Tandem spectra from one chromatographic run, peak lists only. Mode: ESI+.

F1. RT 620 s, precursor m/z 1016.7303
81.0298 / 222 | 87.0435 / 328 | 99.0815 / 249 | 115.0744 / 249 | 175.1338 / 260 | 447.2891 / 172 | 505.3347 / 216 | 563.3718 / 211 | 621.4235 / 269 | 679.4581 / 256 | 737.5043 / 386 | 738.5026 / 200 | 795.5428 / 341 | 853.5886 / 178 | 912.6301 / 236 | 1013.7341 / 187 | 1015.2117 / 602 | 1016.7324 / 1000

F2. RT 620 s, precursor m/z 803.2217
81.0298 / 25 | 117.0900 / 32 | 186.1244 / 43 | 383.2570 / 22 | 496.3368 / 22 | 496.8260 / 27 | 525.3564 / 22 | 525.8491 / 23 | 621.4130 / 29 | 679.4613 / 39 | 795.5522 / 53 | 799.5549 / 27 | 799.9468 / 21 | 800.5599 / 58 | 800.8909 / 51 | 801.2385 / 177 | 801.5682 / 169 | 803.2213 / 1000

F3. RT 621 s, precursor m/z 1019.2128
87.0420 / 17 | 157.1196 / 16 | 563.3858 / 15 | 621.4193 / 22 | 679.4622 / 29 | 737.5009 / 23 | 795.5533 / 18 | 853.5934 / 21 | 911.6320 / 28 | 995.1754 / 16 | 1015.1964 / 28 | 1015.7115 / 24 | 1016.2270 / 80 | 1016.7315 / 113 | 1017.2326 / 45 | 1017.5419 / 15 | 1017.6787 / 203 | 1019.2109 / 1000

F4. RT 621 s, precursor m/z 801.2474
99.0792 / 231 | 117.0906 / 413 | 157.1236 / 255 | 215.1462 / 343 | 305.8695 / 353 | 363.9178 / 283 | 371.2348 / 241 | 389.2494 / 308 | 429.2822 / 231 | 496.3236 / 234 | 505.3422 / 455 | 525.3474 / 269 | 686.7892 / 241 | 737.5011 / 259 | 795.5370 / 224 | 796.5488 / 280 | 799.5803 / 406 | 801.2366 / 1000

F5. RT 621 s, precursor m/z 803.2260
81.0299 / 22 | 101.0969 / 31 | 117.0919 / 29 | 157.1186 / 23 | 175.1319 / 30 | 186.1285 / 21 | 200.1261 / 22 | 267.1791 / 25 | 331.2303 / 25 | 467.3124 / 34 | 583.3967 / 32 | 641.4348 / 24 | 795.5422 / 43 | 800.5715 / 40 | 800.8851 / 36 | 801.2352 / 183 | 801.5663 / 188 | 803.2221 / 1000

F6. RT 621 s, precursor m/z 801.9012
99.0793 / 714 | 117.0901 / 398 | 175.1329 / 617 | 233.1763 / 422 | 342.9245 / 388 | 389.2601 / 500 | 496.3397 / 937 | 503.3132 / 471 | 505.3326 / 481 | 612.4103 / 515 | 612.9116 / 486 | 621.4183 / 592 | 679.4625 / 364 | 795.5464 / 689 | 796.5422 / 524 | 799.5538 / 524 | 799.6077 / 398 | 801.9102 / 1000

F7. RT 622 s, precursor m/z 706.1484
87.0421 / 71 | 115.0758 / 34 | 117.0931 / 71 | 200.1259 / 33 | 259.8756 / 47 | 334.8862 / 33 | 365.1358 / 1000 | 366.1396 / 198 | 367.1379 / 50 | 372.9539 / 35 | 457.2891 / 36 | 686.8013 / 178 | 687.1418 / 114 | 687.4820 / 50 | 687.8073 / 65 | 703.4703 / 37 | 704.4780 / 156 | 706.1455 / 343

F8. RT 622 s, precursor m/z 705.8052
87.0415 / 36 | 101.0937 / 48 | 157.1212 / 50 | 233.1751 / 34 | 305.8776 / 36 | 337.1007 / 41 | 365.1361 / 1000 | 366.1372 / 143 | 367.1430 / 43 | 686.8007 / 224 | 687.1478 / 149 | 687.4734 / 113 | 702.4946 / 29 | 703.4912 / 39 | 703.5545 / 37 | 703.8483 / 37 | 704.1514 / 38 | 705.8070 / 390

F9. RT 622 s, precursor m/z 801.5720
81.0307 / 335 | 87.0446 / 357 | 99.0816 / 382 | 117.0913 / 298 | 389.2532 / 239 | 409.2741 / 351 | 438.2969 / 264 | 447.2907 / 233 | 467.3101 / 404 | 496.3316 / 419 | 525.3584 / 276 | 583.3976 / 301 | 612.9053 / 227 | 737.4857 / 301 | 795.5375 / 345 | 796.5461 / 224 | 799.5396 / 314 | 801.5612 / 1000

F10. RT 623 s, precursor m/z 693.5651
81.0316 / 193 | 99.0787 / 183 | 117.0888 / 159 | 142.9371 / 121 | 157.1017 / 117 | 189.1023 / 110 | 226.9526 / 190 | 341.2164 / 131 | 408.7593 / 110 | 447.2946 / 145 | 607.0376 / 128 | 621.4169 / 241 | 681.1448 / 121 | 690.4617 / 362 | 691.2939 / 131 | 691.4626 / 755 | 691.7871 / 141 | 693.5685 / 1000

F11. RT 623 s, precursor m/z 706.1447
87.0449 / 63 | 115.0747 / 42 | 175.1337 / 70 | 186.1275 / 32 | 226.9500 / 43 | 244.1673 / 38 | 267.1822 / 35 | 365.1348 / 1000 | 366.1393 / 182 | 686.8015 / 151 | 687.1415 / 165 | 687.4690 / 103 | 699.1641 / 37 | 702.4922 / 38 | 703.8171 / 86 | 704.1609 / 67 | 704.4757 / 210 | 706.1450 / 757

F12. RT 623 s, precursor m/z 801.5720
87.0435 / 141 | 108.0877 / 104 | 175.1324 / 181 | 233.1792 / 139 | 342.2122 / 96 | 447.2950 / 206 | 467.3070 / 141 | 525.8513 / 101 | 553.8629 / 105 | 554.3754 / 154 | 563.3687 / 179 | 612.9125 / 156 | 679.4625 / 110 | 737.5024 / 167 | 795.5348 / 228 | 799.2388 / 170 | 799.9260 / 156 | 801.5728 / 1000

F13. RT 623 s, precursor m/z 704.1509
99.0806 / 53 | 101.0964 / 45 | 117.0924 / 78 | 175.1326 / 62 | 226.9577 / 61 | 273.1872 / 55 | 365.1349 / 1000 | 366.1393 / 82 | 621.4207 / 52 | 680.4630 / 47 | 686.8111 / 104 | 700.4874 / 63 | 701.2750 / 46 | 701.3804 / 86 | 701.5198 / 52 | 701.8108 / 46 | 702.4977 / 79 | 704.1526 / 115

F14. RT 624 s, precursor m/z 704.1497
87.0426 / 52 | 117.0873 / 88 | 175.1322 / 115 | 206.1397 / 53 | 229.1420 / 62 | 233.1731 / 97 | 365.1356 / 1000 | 366.1385 / 184 | 417.2563 / 56 | 686.8218 / 75 | 699.9479 / 56 | 700.4758 / 139 | 700.9781 / 52 | 701.4753 / 71 | 701.5097 / 66 | 702.1634 / 58 | 702.4915 / 74 | 704.1515 / 179

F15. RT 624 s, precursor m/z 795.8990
81.0301 / 179 | 99.0789 / 216 | 157.1234 / 172 | 215.1408 / 162 | 233.1732 / 250 | 267.1773 / 179 | 363.9250 / 149 | 409.2665 / 252 | 429.2827 / 141 | 438.7964 / 210 | 447.2914 / 149 | 467.8142 / 139 | 525.3500 / 250 | 621.4238 / 216 | 737.5045 / 145 | 792.0471 / 172 | 792.5320 / 202 | 793.4961 / 1000

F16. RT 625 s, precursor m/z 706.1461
81.0324 / 38 | 87.0435 / 68 | 117.0896 / 50 | 215.1442 / 45 | 341.1918 / 50 | 365.1343 / 834 | 366.1377 / 104 | 389.2525 / 60 | 438.2906 / 63 | 496.3335 / 39 | 496.8314 / 45 | 687.1284 / 56 | 687.4744 / 94 | 687.8102 / 41 | 703.8121 / 98 | 704.1413 / 146 | 704.4810 / 128 | 706.1450 / 1000

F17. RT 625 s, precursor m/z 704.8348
87.0436 / 136 | 197.1101 / 49 | 200.1212 / 100 | 233.1765 / 96 | 302.2088 / 79 | 337.1065 / 60 | 365.1346 / 1000 | 366.1354 / 136 | 404.8284 / 41 | 467.3025 / 47 | 487.3207 / 45 | 505.3388 / 44 | 679.4555 / 47 | 686.7991 / 75 | 687.1267 / 62 | 687.1755 / 43 | 699.1425 / 58 | 703.1773 / 49

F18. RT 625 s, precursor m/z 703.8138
81.0290 / 90 | 87.0435 / 228 | 99.0821 / 97 | 117.0873 / 115 | 175.1313 / 90 | 186.1228 / 72 | 200.1229 / 102 | 233.1831 / 73 | 305.8778 / 75 | 337.1110 / 97 | 341.1989 / 59 | 365.1346 / 1000 | 366.1401 / 256 | 438.7851 / 62 | 687.1490 / 81 | 699.9709 / 64 | 701.4968 / 69 | 703.8187 / 204

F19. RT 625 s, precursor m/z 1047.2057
81.0308 / 73 | 87.0442 / 193 | 175.1301 / 48 | 200.1144 / 44 | 337.0984 / 62 | 417.2459 / 48 | 1018.7051 / 51 | 1024.2052 / 71 | 1025.1780 / 42 | 1025.7162 / 42 | 1042.7408 / 50 | 1044.2290 / 232 | 1044.7108 / 216 | 1044.9882 / 49 | 1045.2317 / 141 | 1045.3080 / 45 | 1045.4235 / 50 | 1047.2087 / 1000

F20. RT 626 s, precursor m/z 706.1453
81.0299 / 36 | 87.0433 / 127 | 186.1239 / 53 | 200.1228 / 87 | 203.1280 / 43 | 229.1469 / 50 | 247.8289 / 31 | 286.8563 / 37 | 302.2040 / 36 | 365.1346 / 497 | 366.1372 / 110 | 447.3044 / 33 | 686.8018 / 49 | 687.8117 / 34 | 703.8162 / 94 | 704.1400 / 52 | 704.4810 / 179 | 706.1445 / 1000

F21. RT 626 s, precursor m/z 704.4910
81.0325 / 137 | 87.0436 / 177 | 117.0899 / 60 | 175.1306 / 62 | 229.1405 / 81 | 267.1774 / 59 | 287.1857 / 63 | 365.1353 / 1000 | 366.1378 / 130 | 389.2504 / 79 | 447.2961 / 63 | 505.3369 / 64 | 525.3404 / 62 | 545.3580 / 64 | 679.4462 / 77 | 702.5122 / 111 | 702.8532 / 64 | 704.4876 / 267

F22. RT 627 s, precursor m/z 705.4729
81.0307 / 67 | 87.0434 / 244 | 99.0811 / 55 | 117.0905 / 57 | 186.1245 / 67 | 200.1213 / 90 | 287.1842 / 72 | 365.1349 / 774 | 366.1397 / 125 | 429.2831 / 54 | 505.3277 / 50 | 563.3766 / 80 | 679.4669 / 67 | 686.8031 / 54 | 687.4694 / 63 | 703.1621 / 60 | 703.8362 / 94 | 705.4713 / 1000

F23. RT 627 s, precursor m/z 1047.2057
87.0429 / 79 | 203.1278 / 32 | 337.1092 / 27 | 481.5734 / 28 | 716.9974 / 24 | 795.5402 / 24 | 989.6000 / 27 | 1019.6978 / 24 | 1023.7026 / 49 | 1024.2017 / 42 | 1024.6940 / 23 | 1043.7755 / 26 | 1044.2279 / 157 | 1044.6459 / 42 | 1044.7283 / 200 | 1045.2300 / 117 | 1045.5881 / 24 | 1047.2069 / 1000

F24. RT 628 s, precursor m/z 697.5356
87.0411 / 41 | 99.0765 / 38 | 115.0774 / 51 | 157.1204 / 40 | 203.1320 / 54 | 229.1581 / 37 | 244.1632 / 37 | 247.8337 / 67 | 438.2900 / 59 | 438.7951 / 42 | 467.3065 / 70 | 559.5168 / 345 | 560.5222 / 216 | 561.5380 / 53 | 630.5464 / 41 | 694.5645 / 59 | 695.4678 / 60 | 697.5399 / 1000

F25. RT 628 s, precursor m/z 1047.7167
87.0436 / 73 | 88.0465 / 26 | 117.0905 / 38 | 203.1289 / 39 | 364.2098 / 26 | 417.2523 / 30 | 591.3697 / 27 | 795.5444 / 36 | 1023.7042 / 44 | 1024.1985 / 32 | 1024.7249 / 41 | 1043.7893 / 44 | 1044.0933 / 28 | 1044.2289 / 213 | 1044.7330 / 224 | 1045.2269 / 213 | 1045.7361 / 131 | 1047.7185 / 1000

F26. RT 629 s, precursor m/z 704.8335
81.0309 / 122 | 87.0430 / 351 | 99.0779 / 112 | 117.0896 / 172 | 157.1241 / 85 | 233.1748 / 134 | 313.1951 / 84 | 365.1381 / 1000 | 366.1404 / 163 | 389.2509 / 117 | 429.2861 / 95 | 563.3745 / 136 | 621.4257 / 109 | 679.4697 / 108 | 690.4956 / 84 | 701.5471 / 89 | 702.4966 / 111 | 704.8271 / 330

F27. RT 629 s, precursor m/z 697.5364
81.0281 / 102 | 87.0438 / 106 | 115.0798 / 105 | 117.0872 / 67 | 226.9527 / 51 | 247.8277 / 51 | 287.1885 / 57 | 305.8811 / 76 | 409.2610 / 72 | 409.7757 / 58 | 467.8556 / 53 | 475.2932 / 62 | 525.3475 / 67 | 525.3614 / 76 | 559.5165 / 454 | 560.5255 / 190 | 694.5464 / 81 | 697.5397 / 1000

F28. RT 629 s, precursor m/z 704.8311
81.0318 / 92 | 87.0430 / 297 | 99.0790 / 181 | 117.0905 / 254 | 157.1245 / 89 | 175.1336 / 129 | 186.1243 / 103 | 215.1448 / 131 | 233.1725 / 147 | 331.2197 / 92 | 344.9076 / 98 | 365.1379 / 1000 | 366.1404 / 136 | 389.2519 / 117 | 505.3422 / 107 | 679.4587 / 142 | 699.1470 / 115 | 704.8306 / 506

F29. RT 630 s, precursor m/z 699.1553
87.0453 / 355 | 115.0734 / 163 | 117.0900 / 358 | 175.1330 / 225 | 244.1637 / 177 | 258.1624 / 183 | 409.2645 / 179 | 447.2875 / 276 | 467.3030 / 170 | 505.3329 / 258 | 559.5170 / 419 | 560.5242 / 196 | 561.5175 / 187 | 695.9700 / 254 | 696.1367 / 208 | 696.4606 / 219 | 697.1430 / 260 | 697.5425 / 1000

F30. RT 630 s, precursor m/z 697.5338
81.0285 / 219 | 87.0429 / 353 | 117.0898 / 428 | 233.1823 / 222 | 247.8344 / 181 | 248.1620 / 181 | 267.1785 / 194 | 291.2216 / 203 | 337.1133 / 294 | 438.2805 / 242 | 466.2966 / 211 | 467.3138 / 297 | 496.3269 / 261 | 505.3362 / 253 | 559.5168 / 758 | 560.5253 / 433 | 695.4656 / 247 | 697.5391 / 1000

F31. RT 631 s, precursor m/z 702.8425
81.0325 / 414 | 87.0435 / 478 | 101.0936 / 340 | 117.0891 / 509 | 175.1320 / 646 | 244.1642 / 349 | 267.1768 / 408 | 313.1959 / 450 | 365.1361 / 1000 | 389.2469 / 401 | 467.3126 / 322 | 496.3240 / 435 | 505.3378 / 590 | 525.3472 / 410 | 563.3679 / 439 | 621.4270 / 689 | 679.4557 / 412 | 699.9723 / 412

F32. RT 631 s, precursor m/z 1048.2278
87.0442 / 63 | 117.0913 / 20 | 145.0872 / 20 | 563.3698 / 19 | 679.4639 / 32 | 795.5486 / 31 | 1023.6891 / 23 | 1024.1992 / 40 | 1024.7079 / 24 | 1025.1783 / 27 | 1044.2164 / 92 | 1044.7151 / 66 | 1045.2358 / 109 | 1045.7490 / 120 | 1046.1650 / 42 | 1046.2715 / 55 | 1046.7076 / 467 | 1048.2275 / 1000

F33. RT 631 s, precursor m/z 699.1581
87.0439 / 994 | 99.0798 / 285 | 117.0929 / 468 | 175.1321 / 305 | 215.1435 / 426 | 229.1432 / 255 | 233.1723 / 365 | 331.2078 / 332 | 389.2566 / 269 | 447.2958 / 1000 | 467.3178 / 418 | 505.3290 / 540 | 525.3528 / 332 | 559.5146 / 299 | 641.9433 / 274 | 679.4617 / 413 | 696.1370 / 382 | 697.5360 / 410

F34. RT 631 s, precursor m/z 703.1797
81.0313 / 389 | 87.0442 / 229 | 117.0886 / 236 | 186.1233 / 205 | 233.1773 / 262 | 267.1779 / 437 | 286.8576 / 216 | 365.1348 / 1000 | 409.2657 / 214 | 438.2894 / 235 | 447.2938 / 431 | 467.3113 / 374 | 467.8155 / 279 | 505.3371 / 342 | 563.3779 / 232 | 621.4170 / 243 | 679.4531 / 421 | 699.4803 / 301

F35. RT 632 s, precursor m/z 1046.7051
87.0437 / 96 | 99.0795 / 68 | 117.0920 / 49 | 157.1193 / 49 | 563.3815 / 63 | 621.4216 / 49 | 659.4785 / 37 | 679.4551 / 40 | 738.5034 / 46 | 795.5398 / 63 | 795.5813 / 47 | 911.6292 / 38 | 969.6785 / 50 | 1024.2052 / 79 | 1044.2234 / 232 | 1044.7163 / 181 | 1045.1479 / 53 | 1046.7003 / 1000

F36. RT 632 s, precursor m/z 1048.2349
87.0434 / 27 | 117.0883 / 14 | 261.1776 / 14 | 679.4603 / 21 | 737.5074 / 20 | 911.6227 / 16 | 1024.1935 / 21 | 1025.2172 / 17 | 1044.2258 / 63 | 1044.2871 / 18 | 1044.7200 / 51 | 1045.2429 / 139 | 1045.7529 / 193 | 1045.9999 / 14 | 1046.1862 / 14 | 1046.2520 / 100 | 1046.7095 / 389 | 1048.2312 / 1000

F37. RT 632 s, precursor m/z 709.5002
365.1347 / 168 | 366.1388 / 34 | 641.5149 / 113 | 642.5095 / 48 | 705.8040 / 133 | 706.0145 / 22 | 706.1503 / 881 | 706.4847 / 1000 | 706.6003 / 20 | 706.8197 / 691 | 707.1548 / 356 | 707.4888 / 139 | 707.8170 / 28

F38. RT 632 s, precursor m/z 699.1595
81.0310 / 665 | 87.0439 / 670 | 99.0795 / 596 | 117.0909 / 985 | 233.1755 / 640 | 244.1681 / 818 | 267.1787 / 645 | 325.2188 / 601 | 331.2101 / 621 | 351.2237 / 606 | 371.2367 / 601 | 389.2511 / 729 | 409.2723 / 847 | 438.2827 / 709 | 467.3071 / 606 | 496.3328 / 842 | 505.3332 / 1000 | 679.4577 / 798

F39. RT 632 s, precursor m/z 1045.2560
87.0424 / 1000 | 117.0925 / 482 | 261.1640 / 282 | 563.3641 / 406 | 621.4130 / 435 | 622.4346 / 371 | 642.5176 / 347 | 679.4605 / 412 | 737.5104 / 376 | 795.5408 / 759 | 797.5366 / 418 | 853.5803 / 576 | 854.5911 / 329 | 911.6295 / 329 | 969.6323 / 288 | 1023.7012 / 459 | 1024.2012 / 624 | 1027.7192 / 276

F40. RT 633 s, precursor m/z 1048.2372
117.0858 / 13 | 175.1312 / 21 | 430.9123 / 17 | 505.3264 / 12 | 563.3726 / 19 | 679.4573 / 13 | 795.5420 / 23 | 853.5942 / 20 | 911.6401 / 13 | 1023.6982 / 22 | 1024.2085 / 23 | 1044.2280 / 43 | 1044.7344 / 77 | 1045.2527 / 121 | 1045.7498 / 172 | 1046.2640 / 68 | 1046.7085 / 267 | 1048.2316 / 1000

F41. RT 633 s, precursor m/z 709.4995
365.1364 / 131 | 366.1401 / 36 | 641.5140 / 94 | 642.5158 / 41 | 705.8029 / 88 | 706.1508 / 830 | 706.4867 / 1000 | 706.8217 / 662 | 707.1566 / 364 | 707.4871 / 140 | 707.8232 / 46

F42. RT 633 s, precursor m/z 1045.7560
87.0450 / 149 | 99.0797 / 293 | 175.1331 / 121 | 389.2570 / 126 | 447.2965 / 174 | 622.4242 / 114 | 679.4605 / 133 | 737.4996 / 302 | 738.5025 / 119 | 796.5499 / 144 | 853.5925 / 156 | 911.6208 / 200 | 948.5873 / 130 | 969.6695 / 137 | 1024.2125 / 186 | 1042.7557 / 151 | 1044.2274 / 491 | 1045.7606 / 1000

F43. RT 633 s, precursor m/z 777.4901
81.0340 / 102 | 90.9761 / 78 | 117.0856 / 100 | 131.0249 / 80 | 157.1215 / 92 | 231.1593 / 78 | 242.2866 / 75 | 302.1897 / 80 | 337.1015 / 102 | 505.3287 / 83 | 639.8936 / 92 | 641.5151 / 1000 | 642.5167 / 458 | 706.1455 / 126 | 706.4647 / 112 | 707.1539 / 122 | 747.2521 / 90 | 773.1823 / 92

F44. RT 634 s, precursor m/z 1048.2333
87.0447 / 21 | 621.4211 / 29 | 679.4643 / 17 | 737.5059 / 26 | 738.5139 / 12 | 795.5426 / 17 | 853.5944 / 16 | 969.6601 / 13 | 1024.2064 / 20 | 1024.7123 / 17 | 1044.2288 / 61 | 1044.7312 / 47 | 1045.2537 / 116 | 1045.7487 / 195 | 1046.2546 / 94 | 1046.5723 / 13 | 1046.7100 / 190 | 1048.2327 / 1000

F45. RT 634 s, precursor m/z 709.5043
365.1354 / 98 | 366.1400 / 22 | 641.5118 / 72 | 642.5217 / 24 | 705.8061 / 40 | 706.1515 / 849 | 706.4866 / 1000 | 706.8208 / 770 | 707.1536 / 362 | 707.4921 / 113 | 707.8286 / 25

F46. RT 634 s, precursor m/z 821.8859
87.0431 / 237 | 203.1277 / 85 | 371.2429 / 104 | 496.3310 / 95 | 705.7953 / 76 | 706.4907 / 162 | 785.5276 / 73 | 787.3637 / 76 | 802.8920 / 264 | 803.2380 / 125 | 803.5452 / 131 | 807.5996 / 83 | 818.5767 / 208 | 818.9230 / 118 | 819.2430 / 144 | 819.9039 / 267 | 820.2378 / 290 | 821.8915 / 1000

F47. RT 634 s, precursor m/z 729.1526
87.0429 / 164 | 337.1092 / 165 | 365.1429 / 76 | 685.4393 / 1000 | 686.4355 / 650 | 687.4451 / 197 | 706.1540 / 574 | 706.4846 / 983 | 706.8196 / 447 | 707.1429 / 274 | 707.4851 / 139 | 725.4953 / 324 | 725.5909 / 142 | 725.8293 / 265 | 726.1721 / 100 | 726.5059 / 124 | 726.6080 / 186 | 727.4769 / 730

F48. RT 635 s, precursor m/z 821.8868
87.0385 / 67 | 175.1324 / 41 | 192.1381 / 52 | 313.2047 / 41 | 337.1027 / 49 | 365.1398 / 64 | 685.4426 / 44 | 772.0002 / 44 | 802.8906 / 127 | 803.2118 / 97 | 803.5615 / 65 | 803.9031 / 57 | 818.9172 / 51 | 818.9614 / 44 | 819.5645 / 54 | 819.8995 / 254 | 820.2339 / 202 | 821.8870 / 1000

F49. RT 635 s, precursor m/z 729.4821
337.1042 / 97 | 685.4330 / 931 | 686.4442 / 624 | 687.4442 / 194 | 705.7961 / 135 | 706.1479 / 1000 | 706.4826 / 894 | 706.8160 / 616 | 707.1530 / 462 | 708.8048 / 101 | 725.4884 / 166 | 725.5939 / 281 | 725.8390 / 115 | 726.1478 / 196 | 726.5070 / 124 | 726.5844 / 159 | 727.4735 / 656 | 727.9731 / 753

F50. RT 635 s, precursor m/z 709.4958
365.1356 / 98 | 366.1372 / 23 | 641.5127 / 41 | 642.5137 / 23 | 705.8040 / 36 | 706.0292 / 22 | 706.1494 / 800 | 706.4852 / 1000 | 706.8196 / 668 | 707.1539 / 308 | 707.4877 / 122 | 707.8207 / 41

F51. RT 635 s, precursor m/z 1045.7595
87.0440 / 367 | 117.0918 / 238 | 390.2504 / 154 | 447.2830 / 188 | 505.3434 / 221 | 563.3757 / 521 | 621.4235 / 241 | 679.4501 / 182 | 737.4792 / 134 | 795.5443 / 300 | 796.5344 / 171 | 854.5818 / 205 | 969.6622 / 207 | 1024.1971 / 154 | 1025.2087 / 140 | 1043.7229 / 140 | 1044.2500 / 165 | 1045.7555 / 1000

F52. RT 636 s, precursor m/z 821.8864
200.1203 / 75 | 229.1398 / 66 | 233.1716 / 60 | 258.1575 / 60 | 706.4890 / 67 | 783.5035 / 65 | 787.5336 / 74 | 802.8856 / 216 | 803.2067 / 193 | 803.5508 / 158 | 803.8835 / 89 | 818.5813 / 191 | 818.6348 / 65 | 818.9109 / 140 | 819.5831 / 84 | 819.9000 / 359 | 820.2332 / 554 | 821.8812 / 1000

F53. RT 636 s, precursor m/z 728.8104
87.0416 / 70 | 337.0995 / 67 | 685.3609 / 103 | 685.4335 / 916 | 686.4363 / 479 | 687.4377 / 166 | 706.1464 / 1000 | 706.4850 / 601 | 706.8165 / 354 | 707.1487 / 267 | 724.7855 / 80 | 725.1506 / 358 | 725.4896 / 494 | 725.5861 / 396 | 725.8194 / 312 | 726.1598 / 203 | 726.5105 / 118 | 726.5919 / 205

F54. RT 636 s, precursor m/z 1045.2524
87.0425 / 517 | 175.1349 / 166 | 447.2851 / 129 | 505.3256 / 214 | 563.3672 / 179 | 621.4163 / 306 | 679.4594 / 198 | 706.8180 / 211 | 737.5014 / 340 | 738.4935 / 152 | 795.5377 / 292 | 853.5759 / 159 | 911.6125 / 140 | 969.6703 / 154 | 1027.7269 / 195 | 1041.7603 / 156 | 1042.7588 / 136 | 1045.2488 / 1000

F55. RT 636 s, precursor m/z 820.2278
87.0423 / 958 | 117.0925 / 235 | 203.1314 / 290 | 539.3553 / 221 | 613.4139 / 180 | 659.1399 / 212 | 662.4418 / 258 | 706.1490 / 189 | 706.4919 / 171 | 706.8151 / 286 | 802.8942 / 304 | 803.2051 / 189 | 816.0599 / 346 | 816.5687 / 571 | 817.0703 / 410 | 817.2816 / 184 | 818.5735 / 198 | 820.2271 / 1000

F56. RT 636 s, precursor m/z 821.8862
87.0410 / 58 | 157.1203 / 37 | 226.9445 / 46 | 337.1045 / 56 | 706.1508 / 37 | 802.8810 / 121 | 803.2161 / 167 | 803.5637 / 166 | 803.8828 / 63 | 806.8707 / 41 | 818.0580 / 48 | 818.2578 / 50 | 818.5727 / 63 | 818.6520 / 39 | 818.9225 / 37 | 819.9054 / 170 | 820.2348 / 225 | 821.8846 / 1000

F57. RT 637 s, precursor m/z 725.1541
87.0429 / 210 | 117.0879 / 109 | 337.1075 / 116 | 441.3185 / 85 | 587.5385 / 90 | 588.5370 / 114 | 685.4363 / 1000 | 686.3772 / 92 | 686.4419 / 394 | 687.4366 / 139 | 706.1430 / 785 | 706.4850 / 492 | 706.8201 / 389 | 707.1632 / 165 | 722.9916 / 118 | 723.1411 / 145 | 723.4995 / 497 | 725.1559 / 633

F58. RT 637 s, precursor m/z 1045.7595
87.0431 / 135 | 117.0892 / 117 | 175.1310 / 139 | 233.1747 / 145 | 313.2015 / 115 | 447.2867 / 123 | 505.3307 / 159 | 563.3783 / 216 | 621.3910 / 101 | 679.4531 / 137 | 680.4585 / 95 | 737.5142 / 238 | 795.5876 / 97 | 853.5846 / 225 | 854.5927 / 95 | 911.6451 / 143 | 1044.2048 / 114 | 1045.7540 / 1000

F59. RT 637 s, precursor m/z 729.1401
685.3748 / 73 | 685.4391 / 1000 | 686.4306 / 337 | 705.4847 / 81 | 706.1482 / 667 | 706.4832 / 962 | 706.8118 / 662 | 707.1425 / 235 | 707.4871 / 171 | 725.1472 / 171 | 725.4893 / 410 | 725.5836 / 274 | 725.8271 / 350 | 726.1542 / 306 | 726.5045 / 112 | 726.5853 / 221 | 727.4793 / 515 | 727.5909 / 92

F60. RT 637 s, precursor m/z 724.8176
81.0308 / 59 | 87.0440 / 304 | 99.0794 / 74 | 145.0829 / 73 | 200.1223 / 76 | 588.5392 / 171 | 685.4342 / 1000 | 686.4391 / 382 | 687.4449 / 77 | 706.1538 / 547 | 706.4846 / 455 | 706.8159 / 108 | 707.1655 / 187 | 721.4835 / 172 | 721.8569 / 60 | 722.5113 / 71 | 723.1595 / 280 | 724.8151 / 729

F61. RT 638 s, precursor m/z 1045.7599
115.0726 / 214 | 175.1337 / 255 | 389.2523 / 262 | 447.2909 / 148 | 503.3311 / 181 | 505.3426 / 174 | 563.3730 / 181 | 621.4240 / 193 | 679.4691 / 202 | 737.5005 / 250 | 795.5413 / 162 | 796.5436 / 160 | 853.6129 / 172 | 1024.2080 / 214 | 1027.7227 / 230 | 1042.7972 / 151 | 1043.7716 / 160 | 1045.7520 / 1000

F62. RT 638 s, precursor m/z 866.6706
243.9344 / 83 | 286.8610 / 83 | 365.1187 / 97 | 399.2435 / 120 | 622.7582 / 90 | 641.5314 / 78 | 777.3395 / 80 | 785.5140 / 101 | 786.4925 / 87 | 803.5629 / 85 | 841.2506 / 97 | 862.2574 / 163 | 862.6798 / 104 | 863.5745 / 425 | 863.6895 / 83 | 863.7913 / 83 | 864.5776 / 264 | 866.6738 / 1000

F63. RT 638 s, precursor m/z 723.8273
87.0427 / 218 | 99.0787 / 139 | 117.0882 / 202 | 215.1052 / 127 | 229.1432 / 151 | 261.1767 / 158 | 588.5138 / 127 | 589.5350 / 162 | 685.4333 / 1000 | 686.4384 / 341 | 687.4536 / 176 | 706.1633 / 515 | 706.4943 / 267 | 706.8239 / 309 | 721.5109 / 380 | 721.8248 / 115 | 722.1944 / 141 | 723.8348 / 184

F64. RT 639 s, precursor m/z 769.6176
131.0355 / 48 | 233.1832 / 48 | 244.1630 / 53 | 284.2659 / 100 | 337.1041 / 50 | 366.1590 / 59 | 641.5098 / 221 | 642.4999 / 59 | 706.1700 / 199 | 706.8074 / 78 | 725.0028 / 53 | 744.8203 / 72 | 766.4863 / 81 | 767.2167 / 47 | 767.5173 / 73 | 767.5612 / 106 | 767.7557 / 56 | 769.6159 / 1000

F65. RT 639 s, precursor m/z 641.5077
99.0320 / 105 | 101.0715 / 198 | 115.0775 / 115 | 206.1422 / 146 | 215.1745 / 121 | 261.0213 / 105 | 299.1112 / 169 | 331.1934 / 121 | 337.1068 / 252 | 337.3315 / 131 | 443.2536 / 102 | 573.2830 / 96 | 638.9777 / 102 | 639.4131 / 118 | 639.5024 / 111 | 639.5906 / 140 | 639.6317 / 118 | 641.5147 / 1000

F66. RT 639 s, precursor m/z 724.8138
81.0297 / 75 | 87.0442 / 315 | 117.0902 / 106 | 203.1244 / 72 | 258.1703 / 82 | 287.1856 / 111 | 588.5409 / 96 | 685.4327 / 559 | 686.4207 / 196 | 706.1541 / 357 | 706.4866 / 415 | 706.8274 / 129 | 721.5035 / 106 | 721.5706 / 89 | 721.8503 / 70 | 722.1796 / 90 | 723.1712 / 177 | 724.8190 / 1000

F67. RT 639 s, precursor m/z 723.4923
81.0311 / 145 | 87.0435 / 183 | 99.0790 / 79 | 117.0876 / 92 | 145.0811 / 81 | 200.1218 / 226 | 283.2679 / 92 | 287.1772 / 113 | 344.9044 / 85 | 588.5480 / 90 | 679.4566 / 85 | 685.4362 / 1000 | 686.4404 / 266 | 686.7715 / 94 | 720.5897 / 87 | 721.5060 / 143 | 721.8452 / 196 | 723.4979 / 497

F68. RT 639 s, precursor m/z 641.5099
87.0451 / 332 | 117.0903 / 274 | 157.1205 / 342 | 248.1597 / 158 | 264.1767 / 158 | 326.8699 / 189 | 329.1892 / 168 | 337.1071 / 268 | 337.3192 / 337 | 338.0845 / 168 | 381.9510 / 189 | 473.8527 / 174 | 504.9814 / 179 | 563.8751 / 200 | 575.8806 / 147 | 637.9365 / 274 | 639.4068 / 263 | 641.5172 / 1000

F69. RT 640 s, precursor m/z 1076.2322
87.0416 / 124 | 117.0931 / 50 | 337.1072 / 59 | 823.5281 / 50 | 996.6734 / 67 | 1047.2054 / 56 | 1047.7239 / 144 | 1048.2135 / 89 | 1048.7520 / 70 | 1052.7083 / 78 | 1053.2305 / 64 | 1053.7161 / 53 | 1073.2450 / 235 | 1073.7415 / 211 | 1074.2650 / 158 | 1074.4724 / 55 | 1074.6132 / 58 | 1076.2302 / 1000

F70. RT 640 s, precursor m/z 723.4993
87.0443 / 621 | 88.0448 / 159 | 101.0696 / 170 | 117.0888 / 161 | 200.1195 / 188 | 229.1368 / 311 | 244.1651 / 179 | 443.2862 / 177 | 685.4368 / 1000 | 686.4438 / 338 | 706.1576 / 338 | 709.4685 / 170 | 720.4648 / 238 | 720.5921 / 181 | 720.6340 / 163 | 721.5222 / 442 | 721.6450 / 156 | 723.5024 / 920

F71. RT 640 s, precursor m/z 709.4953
365.1372 / 129 | 366.1405 / 50 | 641.5104 / 68 | 642.5157 / 47 | 706.1503 / 772 | 706.4866 / 1000 | 706.8209 / 614 | 707.1562 / 329 | 707.4898 / 131 | 707.8278 / 41

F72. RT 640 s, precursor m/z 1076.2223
87.0426 / 46 | 226.9541 / 39 | 316.2113 / 39 | 414.2482 / 39 | 458.9689 / 43 | 610.5067 / 44 | 989.1637 / 44 | 1047.7520 / 36 | 1048.2351 / 54 | 1053.2396 / 54 | 1061.2074 / 36 | 1071.7589 / 37 | 1072.3052 / 37 | 1072.7769 / 37 | 1073.2458 / 144 | 1073.7544 / 196 | 1074.2516 / 317 | 1076.2238 / 1000

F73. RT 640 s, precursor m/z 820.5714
87.0406 / 384 | 117.0903 / 186 | 425.4909 / 169 | 429.2978 / 181 | 438.9904 / 224 | 539.8578 / 287 | 617.9141 / 169 | 661.4586 / 198 | 670.4572 / 228 | 707.1575 / 405 | 758.1046 / 173 | 791.3864 / 173 | 795.5801 / 198 | 802.8831 / 515 | 803.2264 / 498 | 816.5494 / 435 | 818.5776 / 384 | 820.5641 / 1000

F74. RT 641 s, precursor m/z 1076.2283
87.0414 / 26 | 117.0931 / 38 | 407.2879 / 25 | 619.3975 / 25 | 911.6213 / 32 | 1025.7013 / 38 | 1047.7367 / 50 | 1048.2434 / 34 | 1052.7144 / 32 | 1053.2244 / 27 | 1053.7318 / 52 | 1054.2015 / 29 | 1071.7747 / 29 | 1073.1388 / 29 | 1073.2386 / 236 | 1073.7467 / 281 | 1074.2463 / 173 | 1076.2307 / 1000

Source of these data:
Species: Homo sapiens
MS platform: maXis
Preparation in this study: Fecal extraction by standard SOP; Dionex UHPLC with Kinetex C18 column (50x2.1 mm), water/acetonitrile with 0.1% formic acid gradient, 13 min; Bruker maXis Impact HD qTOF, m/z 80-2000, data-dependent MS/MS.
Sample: material: feces
Dataset: Danone fermentation study
